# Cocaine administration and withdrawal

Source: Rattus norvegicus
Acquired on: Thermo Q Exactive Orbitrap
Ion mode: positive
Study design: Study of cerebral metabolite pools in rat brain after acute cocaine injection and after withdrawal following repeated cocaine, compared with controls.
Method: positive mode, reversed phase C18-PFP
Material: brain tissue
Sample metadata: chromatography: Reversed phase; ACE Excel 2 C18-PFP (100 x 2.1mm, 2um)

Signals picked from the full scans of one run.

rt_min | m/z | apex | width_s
2.70 | 856.9 | 4.7e4 | 4
2.70 | 715.8 | 4.5e4 | 3
2.70 | 288.3 | 3.6e4 | 3
2.71 | 931.8 | 1.1e5 | 4
2.71 | 861.8 | 4.1e4 | 2
2.71 | 705.3 | 3.5e4 | 4
2.71 | 996.1 | 2.9e4 | 2
2.71 | 747.9 | 2.8e4 | 3
2.72 | 658.5 | 4.7e4 | 4
2.72 | 466.4 | 4.4e4 | 2
2.72 | 931.4 | 4.1e4 | 4
2.72 | 576.8 | 5.1e4 | 4
2.72 | 681.3 | 5.0e4 | 4
2.72 | 227.2 | 4.6e4 | 8
2.72 | 834.3 | 3.9e4 | 4
2.72 | 718.8 | 3.6e4 | 3
2.72 | 757.1 | 2.7e4 | 5
2.72 | 560.4 | 2.7e4 | 3
2.73 | 662.3 | 6.6e4 | 3
2.73 | 562.0 | 6.5e4 | 4
2.73 | 555.1 | 5.2e4 | 2
2.73 | 212.4 | 5.1e4 | 3
2.73 | 947.4 | 4.9e4 | 3
2.73 | 184.0 | 4.0e4 | 3
2.73 | 666.2 | 3.0e4 | 6
2.74 | 502.9 | 1.1e5 | 3
2.74 | 672.6 | 8.0e4 | 3
2.74 | 947.8 | 6.8e4 | 2
2.74 | 865.8 | 6.7e4 | 2
2.74 | 457.3 | 6.3e4 | 2
2.74 | 536.0 | 5.3e4 | 5
2.74 | 561.6 | 4.4e4 | 4
2.74 | 716.7 | 4.2e4 | 2
2.74 | 697.1 | 3.6e4 | 4
2.74 | 835.0 | 3.5e4 | 3
2.74 | 659.0 | 3.3e4 | 6
2.74 | 789.7 | 3.3e4 | 4
2.74 | 691.8 | 3.2e4 | 2
2.74 | 660.0 | 3.0e4 | 4
2.74 | 907.8 | 2.9e4 | 4
